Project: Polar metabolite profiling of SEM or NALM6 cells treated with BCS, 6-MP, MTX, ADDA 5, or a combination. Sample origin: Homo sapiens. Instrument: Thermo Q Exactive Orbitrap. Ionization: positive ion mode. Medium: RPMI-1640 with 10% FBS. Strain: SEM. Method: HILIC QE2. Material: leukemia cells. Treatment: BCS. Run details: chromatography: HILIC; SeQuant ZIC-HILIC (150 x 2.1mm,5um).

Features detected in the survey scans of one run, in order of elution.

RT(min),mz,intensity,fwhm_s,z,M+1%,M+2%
10.06,280.102,3.0e5,54,-,-,-
10.06,187.024,2.2e5,16,-,-,-
10.06,450.004,2.2e5,12,-,-,-
10.06,287.158,2.0e5,6,-,-,-
10.06,143.034,1.7e5,16,-,-,-
10.06,319.065,1.4e5,18,-,-,-
10.06,256.105,1.3e5,7,-,-,-
10.09,158.154,5.2e5,107,-,-,-
10.09,450.018,3.2e5,20,-,-,-
10.09,178.123,1.9e5,90,-,-,-
10.09,611.100,1.8e5,9,-,-,-
10.09,299.087,1.4e5,7,-,-,-
10.11,205.082,8.5e5,13,-,-,-
10.11,302.086,5.6e5,13,1,20,-
10.11,215.102,5.3e5,26,-,-,-
10.11,256.093,3.8e5,18,-,-,-
10.11,315.058,2.6e5,13,-,-,-
10.11,642.031,1.8e5,13,-,-,-
10.11,140.126,1.7e5,28,-,-,-
10.11,360.092,1.7e5,15,-,-,-
10.14,245.113,1.2e6,13,-,-,-
10.14,392.287,5.1e5,684,-,-,-
10.14,259.092,4.0e5,22,-,-,-
10.16,265.102,6.9e5,42,-,-,-
10.16,74.023,4.8e5,23,-,-,-
10.16,238.092,2.2e5,48,-,-,-
10.18,167.068,1.1e6,16,-,-,-
10.18,72.044,7.1e5,18,-,-,-
10.18,773.150,4.5e5,10,-,-,-
10.18,310.112,4.1e5,42,-,-,-
10.18,405.008,3.2e5,13,-,-,-
10.18,292.102,2.1e5,19,-,-,-
10.18,212.055,2.0e5,37,-,-,-
10.18,965.098,1.7e5,15,-,-,-
10.18,460.203,1.3e5,16,-,-,-
10.21,138.055,1.1e6,16,-,-,-
10.21,305.097,7.0e5,34,-,-,-
10.21,630.069,5.7e5,15,-,-,-
10.21,341.097,4.6e5,16,-,-,-
10.21,385.069,3.9e5,19,-,-,-
10.21,149.071,2.3e5,44,-,-,-
10.21,260.053,2.2e5,10,-,-,-
10.21,652.052,2.0e5,20,-,-,-
10.21,387.102,2.0e5,69,-,-,-
10.21,183.076,1.8e5,15,-,-,-
10.21,103.039,1.8e5,28,-,-,-
10.21,272.076,1.8e5,35,-,-,-
10.21,420.318,1.5e5,29,-,-,-
10.21,199.144,1.3e5,16,-,-,-
10.23,149.064,1.7e6,26,-,-,-
10.23,204.086,1.6e6,15,1,9,-
10.23,177.087,1.2e6,28,-,-,-
10.23,276.118,7.5e5,19,-,-,-
10.23,615.152,4.6e5,13,-,-,-
10.23,166.015,3.4e5,19,-,-,-
10.23,115.123,2.5e5,521,-,-,-
10.23,426.990,2.3e5,12,-,-,-
10.23,359.108,2.2e5,47,-,-,-
10.23,625.114,2.1e5,10,-,-,-
10.23,230.113,2.0e5,35,-,-,-
10.23,374.118,1.7e5,18,-,-,-
10.23,137.071,1.6e5,29,-,-,-
10.26,166.077,1.4e6,18,-,-,-
10.26,415.080,8.6e5,32,1,37,-
10.26,192.087,4.2e5,28,-,-,-
10.26,324.058,3.2e5,12,-,-,-
10.26,213.087,3.1e5,96,-,-,-
10.26,142.050,2.3e5,59,-,-,-
10.26,358.124,1.9e5,93,-,-,-
10.26,222.097,1.7e5,31,-,-,-
10.26,167.045,1.7e5,47,-,-,-
10.26,663.452,1.6e5,34,-,-,-
10.26,376.086,1.3e5,34,-,-,-
10.28,429.059,7.3e5,18,-,-,-
10.28,386.118,5.6e5,16,-,-,-
10.28,286.055,3.7e5,25,-,-,-
10.28,463.119,3.6e5,20,-,-,-
10.28,242.066,3.3e5,25,-,-,-
10.28,287.087,2.9e5,44,-,-,-
10.28,487.140,2.5e5,15,-,-,-
10.28,309.092,2.5e5,29,-,-,-
10.28,217.082,2.4e5,20,-,-,-
10.28,347.108,2.3e5,31,-,-,-
10.28,403.097,2.2e5,75,-,-,-
10.28,226.034,2.0e5,29,-,-,-
10.28,391.098,1.9e5,48,-,-,-
10.28,256.030,1.8e5,16,-,-,-
10.28,241.081,1.8e5,59,-,-,-
10.28,393.113,1.7e5,13,-,-,-
10.28,404.129,1.4e5,85,-,-,-
10.28,350.107,1.3e5,22,-,-,-
10.28,342.101,1.3e5,20,-,-,-
10.31,224.076,1.1e6,23,-,-,-
10.31,356.129,6.5e5,13,-,-,-
10.31,431.092,6.4e5,20,-,-,-
10.31,131.034,5.3e5,20,-,-,-
10.31,323.108,3.8e5,18,-,-,-
10.31,215.066,3.7e5,20,-,-,-
10.31,197.044,3.3e5,23,-,-,-
10.31,132.029,3.2e5,16,-,-,-
